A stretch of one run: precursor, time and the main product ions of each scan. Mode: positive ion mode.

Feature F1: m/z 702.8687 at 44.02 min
**high (15 to 50%)** 161.081	226.950	347.132	529.425	573.389	591.001	591.272	659.319	672.417	700.537
**top (over 50%)** 158.960	191.130	197.124	239.144	254.929	287.937	337.158	354.257	362.928	430.913	471.439	489.822	497.569	551.391	565.330	583.396	590.406	606.394	611.410	635.433	641.571	699.477	700.467

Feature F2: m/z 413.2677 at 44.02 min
**low (up to 4%)** 371.863
**mid (4 to 15%)** 95.084	121.067	135.092	146.121	223.097	235.098	237.094	243.004	243.178	261.014	271.100	299.231	301.140	353.236	371.215	373.169	375.192	377.295	385.280	389.168	410.280	411.320
**high (15 to 50%)** 93.076	372.166	374.164	398.227	411.146	413.270
**top (over 50%)** 371.161

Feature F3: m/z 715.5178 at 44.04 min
**high (15 to 50%)** 123.043	147.002	189.082	244.171	265.102	269.025	280.154	280.224	283.016	307.280	313.165	317.223	324.200	328.699	372.167	388.256	447.907	509.131	562.813	579.349	614.897	626.816	640.892	642.706	647.556	648.455	648.540	649.206	668.607	670.810	696.231	712.473	712.813	713.564
**top (over 50%)** 371.165	715.521

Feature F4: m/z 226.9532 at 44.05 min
**high (15 to 50%)** 122.891	157.090	158.104	170.079	174.053	188.978	197.829	198.145	199.081	212.133	212.814	225.103
**top (over 50%)** 134.097	158.965	184.099	189.134	199.123	200.152	211.122	225.133

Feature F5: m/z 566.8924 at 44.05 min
**high (15 to 50%)** 138.068	150.063	158.968	215.147	217.115	219.063	225.847	229.171	248.159	254.047	287.125	295.947	319.231	340.362	362.920	363.925	373.153	417.367	431.918	450.301	497.373	497.405	499.376	502.939	532.359	563.299	563.332	563.436	564.281	564.603	565.362	566.888
**top (over 50%)** 226.956	430.915	564.350

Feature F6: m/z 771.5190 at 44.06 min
**high (15 to 50%)** 112.080	177.163	221.223	226.949	226.972	228.951	237.161	268.158	286.990	316.185	333.200	370.400	377.086	382.345	405.195	421.033	430.922	498.891	504.313	513.732	519.256	566.889	568.428	577.526	634.874	648.512	705.530	733.964	737.751	767.521	768.535	768.927	768.976	769.526	769.565
**top (over 50%)** 771.520

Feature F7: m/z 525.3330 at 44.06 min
**high (15 to 50%)** 324.863	455.146	521.420	522.615	523.320
**top (over 50%)** 203.049	216.135	227.947	252.973	256.959	292.233	311.246	353.243	371.152	380.865	418.242	419.366	455.112	456.170	462.252	463.394	493.187	522.283	522.400	523.275	523.420	523.470

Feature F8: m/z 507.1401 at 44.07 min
**mid (4 to 15%)** 129.984	147.120	163.122	227.127	233.223	244.261	265.967	269.870	301.226	316.925	325.125	335.816	370.289	371.202	373.276	382.408	405.379	422.221	437.178	437.377	439.765	440.162	441.214	441.295	444.319	449.280	465.327	469.231	469.356	487.400	503.804	504.353
**high (15 to 50%)** 372.167	439.150	505.335
**top (over 50%)** 371.162

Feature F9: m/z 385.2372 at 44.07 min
**high (15 to 50%)** 148.974	197.110	277.139	303.197	323.212	333.273	345.226	371.196	379.903	383.205	383.311	383.412
**top (over 50%)** 383.278	385.235

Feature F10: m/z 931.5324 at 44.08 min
**high (15 to 50%)** 191.056	226.951	268.989	283.008	287.991	297.043	305.009	352.900	355.160	371.169	403.275	405.315	525.976	560.513	590.905	614.369	620.339	645.295	659.218	661.359	669.482	737.870	742.512	770.924	772.858	781.897	866.340	869.575	905.283	917.436	918.237	929.241	929.477	929.527	929.587
**top (over 50%)** 931.528

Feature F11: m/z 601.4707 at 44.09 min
**high (15 to 50%)** 123.045	182.978	195.000	197.013	197.974	210.987	226.951	265.959	275.206	275.288	281.200	295.209	305.713	371.162	399.251	401.935	424.239	425.378	429.527	463.190	489.298	515.280	533.203	534.343	543.578	555.471	569.363	598.408	598.539	599.284	599.370	599.429	599.527	599.581
**top (over 50%)** 598.894	601.465

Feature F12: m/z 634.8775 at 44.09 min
**high (15 to 50%)** 131.964	195.099	196.101	259.071	325.204	337.191	353.072	355.164	365.181	461.192	496.381	502.212	538.812	567.091	567.878	583.891	598.384	615.385	631.445	631.569	632.560	632.956	633.096	633.164	633.360
**top (over 50%)** 158.966	226.953	362.923	430.905	498.902	631.535

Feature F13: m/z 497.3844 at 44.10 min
**mid (4 to 15%)** 158.024	295.933	389.166
**high (15 to 50%)** 137.013	156.065	158.966	160.123	171.012	174.102	231.035	257.089	270.315	272.152	287.030	294.935	358.146	362.912	371.156	395.160	399.247	432.029	445.237	455.131	455.303	456.331	459.335	474.380	475.397	476.392	494.083	494.313	495.260	495.324	495.588
**top (over 50%)** 226.954	497.381

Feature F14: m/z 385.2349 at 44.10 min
**mid (4 to 15%)** 245.036	366.094	383.034
**high (15 to 50%)** 93.068	248.025	287.151	322.140	362.817	371.154	382.306	383.217	383.312	383.338
**top (over 50%)** 383.273	385.235

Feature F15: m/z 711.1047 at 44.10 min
**high (15 to 50%)** 159.141	205.152	407.922	513.484	690.684	707.385	708.916
**top (over 50%)** 129.054	139.034	232.995	238.148	260.128	286.929	310.710	348.995	371.163	371.733	373.160	407.187	435.226	439.148	459.267	470.326	507.134	547.038	575.131	596.269	597.503	613.490	641.523	647.560	675.438	708.448	708.505	709.470	711.096

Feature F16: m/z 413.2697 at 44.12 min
**high (15 to 50%)** 135.088	144.079	173.059	178.082	219.095	235.092	302.145	323.817	334.098	344.214	373.164	373.253	385.131	389.181	390.175	397.310	408.838	411.293	411.337	411.452
**top (over 50%)** 371.162	372.163

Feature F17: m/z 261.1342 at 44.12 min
**mid (4 to 15%)** 176.993	243.094	259.141
**high (15 to 50%)** 127.050	130.063	156.973	164.115	188.134	192.132	216.957	230.093	232.113	242.164	245.126	259.115
**top (over 50%)** 261.131

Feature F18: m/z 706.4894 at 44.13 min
**high (15 to 50%)** 158.086	158.965	232.116	265.957	283.028	301.212	329.164	354.317	355.205	363.943	390.847	395.224	415.772	421.841	430.902	433.324	444.239	485.899	495.278	507.130	507.754	524.467	566.875	627.722	643.643	659.692	669.470	689.550	702.542	703.410	703.475	704.525
**top (over 50%)** 226.950	371.166	620.363	706.482

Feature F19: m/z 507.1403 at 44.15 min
**mid (4 to 15%)** 369.676	441.285	464.495
**high (15 to 50%)** 142.938	213.058	226.942	243.764	287.273	305.011	331.174	340.185	346.121	352.265	359.220	382.034	416.239	435.276	438.248	440.166	461.187	464.289	465.305	469.326	490.350	503.817	504.329	504.398	505.227	505.329	505.377	505.444	505.475
**top (over 50%)** 371.162	372.164	373.164	439.147

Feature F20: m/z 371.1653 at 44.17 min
**low (up to 4%)** 327.190	329.194	368.106	368.240	369.107	369.199
**mid (4 to 15%)** 62.975	125.014	129.989	162.075	199.064	208.863	215.986	243.004	263.104	277.799	301.211	302.218	304.969	333.280	368.422	369.030	369.266	369.317	369.437
**top (over 50%)** 371.165

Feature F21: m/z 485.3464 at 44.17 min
**low (up to 4%)** 480.683
**mid (4 to 15%)** 222.975	224.188	267.995	269.139	298.285	319.224	322.855	347.203	365.702	371.200	415.290	417.441	419.313	422.958	442.135	446.338	447.280	450.428	457.351	468.452	469.425	472.325	480.243	481.822	482.265	482.306	482.354	482.949	483.301	483.372	483.421
**top (over 50%)** 485.346

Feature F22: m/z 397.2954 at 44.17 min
**mid (4 to 15%)** 296.803	328.234	395.003	395.101
**high (15 to 50%)** 184.076	185.132	251.154	264.263	265.766	325.200	337.272	338.295	343.315	349.203	379.315	394.343	395.196
**top (over 50%)** 327.224	395.344

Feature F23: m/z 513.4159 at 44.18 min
**mid (4 to 15%)** 216.132	227.047	295.944	469.360	495.420
**high (15 to 50%)** 226.984	242.911	244.265	285.120	305.140	310.889	332.790	339.284	366.799	389.920	414.974	442.292	453.247	473.316	476.302	477.127	493.244	497.059	497.711	510.420	511.323	511.373	511.405	511.435
**top (over 50%)** 510.348	513.410

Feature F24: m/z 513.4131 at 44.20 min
**high (15 to 50%)** 115.054	152.088	193.196	218.154	218.219	299.210	303.138	312.093	334.214	371.160	371.802	372.266	387.132	403.300	413.262	414.261	426.323	429.148	431.521	436.202	442.301	453.794	461.218	470.352	471.729	473.363	477.462	478.427	487.167	510.348	510.384	510.851	511.354	511.463	511.850
**top (over 50%)** 513.409

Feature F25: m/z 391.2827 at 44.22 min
**mid (4 to 15%)** 92.901	194.997
**high (15 to 50%)** 137.081	141.049	185.075	246.243	252.180	313.296	325.214	327.230	331.196	340.336	349.969	350.263	353.359	362.185	373.168	373.295	385.822	389.266	389.302	389.330
**top (over 50%)** 149.026	184.072	207.142	263.123	331.257	388.382	391.282

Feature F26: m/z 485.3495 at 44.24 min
**mid (4 to 15%)** 371.725
**high (15 to 50%)** 123.096	129.984	137.016	145.962	170.069	283.145	385.268	391.052	399.192	412.349	416.272	417.206	443.293	455.117	473.229	481.739	482.311	482.741	482.787	483.299	483.339	483.382
**top (over 50%)** 485.345

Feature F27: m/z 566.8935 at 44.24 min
**mid (4 to 15%)** 363.936	464.311	563.484
**high (15 to 50%)** 133.036	137.057	151.076	159.116	226.955	227.950	251.025	252.964	265.957	265.980	294.946	327.201	345.245	417.389	430.923	431.901	495.322	497.375	498.115	498.231	499.389	504.340	520.267	533.318	563.370	564.442	564.853	565.265	565.382
**top (over 50%)** 158.964	362.931

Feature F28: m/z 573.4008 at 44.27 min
**mid (4 to 15%)** 217.194	240.928	257.185	265.957	290.138	301.212	306.339	319.248	337.165	369.798	372.028	373.160	441.152	459.177	531.500	538.294	569.864	570.425	571.019	571.481	571.837
**high (15 to 50%)** 205.084	264.273	297.290	311.176	437.181	439.149	459.851	507.138	508.140	570.361	571.388
**top (over 50%)** 371.162	573.397

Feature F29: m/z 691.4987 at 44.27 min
**high (15 to 50%)** 125.025	145.957	234.787	248.817	264.124	295.201	329.189	341.209	346.198	354.897	355.182	364.193	418.933	420.437	420.877	433.237	481.817	482.310	494.963	496.234	523.319	535.115	551.825	567.394	599.556	622.416	624.556	649.347	650.787	657.926	669.290	687.551	688.344	689.416	689.520
**top (over 50%)** 691.493

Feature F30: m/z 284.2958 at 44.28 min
**low (up to 4%)** 102.084	131.088
**mid (4 to 15%)** 60.924	84.890	97.073	135.096	149.097	153.166	187.918	193.184	198.999	200.929	212.831	218.921	225.136	268.265	282.101	282.124	282.278
**high (15 to 50%)** 282.220
**top (over 50%)** 284.294

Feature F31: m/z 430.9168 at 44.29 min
**low (up to 4%)** 149.136
**mid (4 to 15%)** 226.232	288.109	294.952	325.203	364.964	389.197
**high (15 to 50%)** 110.964	151.047	156.040	158.960	227.956	265.960	289.140	294.929	333.200	361.235	362.925	364.938	368.862	371.161	418.258	428.258	428.311	428.349	428.451	429.326
**top (over 50%)** 226.951

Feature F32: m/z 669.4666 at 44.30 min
**high (15 to 50%)** 129.979	148.993	158.134	184.115	216.152	226.951	239.119	260.157	264.263	294.931	309.099	315.700	327.373	329.251	331.876	356.074	375.253	387.120	429.094	439.310	488.317	522.264	588.035	599.312	599.400	601.539	604.103	627.517	653.286	666.401	667.446
**top (over 50%)** 669.468

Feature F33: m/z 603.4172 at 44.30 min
**high (15 to 50%)** 104.949	129.988	146.120	173.080	198.982	215.156	236.099	265.966	303.155	327.240	371.159	401.934	430.913	471.313	475.242	492.373	501.431	517.403	560.380	560.413	569.361	570.363	573.841	595.734	599.249	600.320	600.398	600.574	600.930	601.336	601.400	601.560	601.598
**top (over 50%)** 601.471	603.415

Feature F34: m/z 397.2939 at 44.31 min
**high (15 to 50%)** 251.258	264.267	266.233	283.265	333.099	357.130	361.383	371.859	393.360	394.408
**top (over 50%)** 73.919	158.963	184.072	252.180	297.084	298.725	319.170	354.868	379.315	381.316	394.352	395.275	395.307	395.341	395.437

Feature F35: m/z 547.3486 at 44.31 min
**mid (4 to 15%)** 372.153
**high (15 to 50%)** 129.988	135.979	137.060	229.150	237.008	263.165	298.918	369.344	372.189	379.205	385.178	401.233	407.259	409.727	413.181	447.317	459.323	472.338	473.385	479.158	480.196	481.389	510.352	510.896	544.366	545.267	545.360	545.466
**top (over 50%)** 371.166	545.401	547.348

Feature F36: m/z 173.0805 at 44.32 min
**mid (4 to 15%)** 101.873	156.057	159.907	170.996
**high (15 to 50%)** 130.965	136.095	145.077	148.979	150.978	156.075	157.085	159.100
**top (over 50%)** 158.974	173.083

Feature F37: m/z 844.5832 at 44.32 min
**high (15 to 50%)** 133.091	184.072	184.094	191.127	225.035	282.178	294.949	300.988	340.226	373.147	395.221	442.727	517.214	563.426	576.136	585.401	659.478	669.182	706.814	711.097	712.106	713.896	719.743	776.351	777.582	840.375	841.176	841.554	842.458	842.625	842.694
**top (over 50%)** 371.167	439.154	507.137	511.350	844.582

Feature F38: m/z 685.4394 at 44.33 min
**low (up to 4%)** 119.082	125.054	225.145	249.088	254.183	255.170	262.839	316.122	354.231	357.879	371.166	392.835	401.217	403.990	407.179	411.420	447.289	480.133	509.440	515.219	549.385	554.890	555.349	567.366	619.512	647.869	650.397	682.107
**mid (4 to 15%)** 291.855	303.190	318.215	360.079	648.552	683.455	683.521
**top (over 50%)** 685.435

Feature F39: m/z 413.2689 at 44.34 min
**mid (4 to 15%)** 271.221	292.284	295.082	322.987	372.849	373.162	374.814	375.257	392.039	394.366	410.432	411.291
**high (15 to 50%)** 100.064	135.090	228.996	243.007	245.877	299.926	372.163	373.177	389.186	397.286	411.122	413.269
**top (over 50%)** 371.162

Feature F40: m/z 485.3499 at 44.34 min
**mid (4 to 15%)** 381.952	395.362	481.764	482.699
**high (15 to 50%)** 311.180	314.247	315.224	379.031	386.244	420.886	441.301	443.342	447.410	460.303	467.354	470.343	472.199	481.813	482.350	483.281	483.336
**top (over 50%)** 485.348

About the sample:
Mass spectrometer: maXis
Run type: medium control
Dose: 2 mg per 100 uL
Material: plant feed
Project: Autism MIA mouse model 20140808
MassIVE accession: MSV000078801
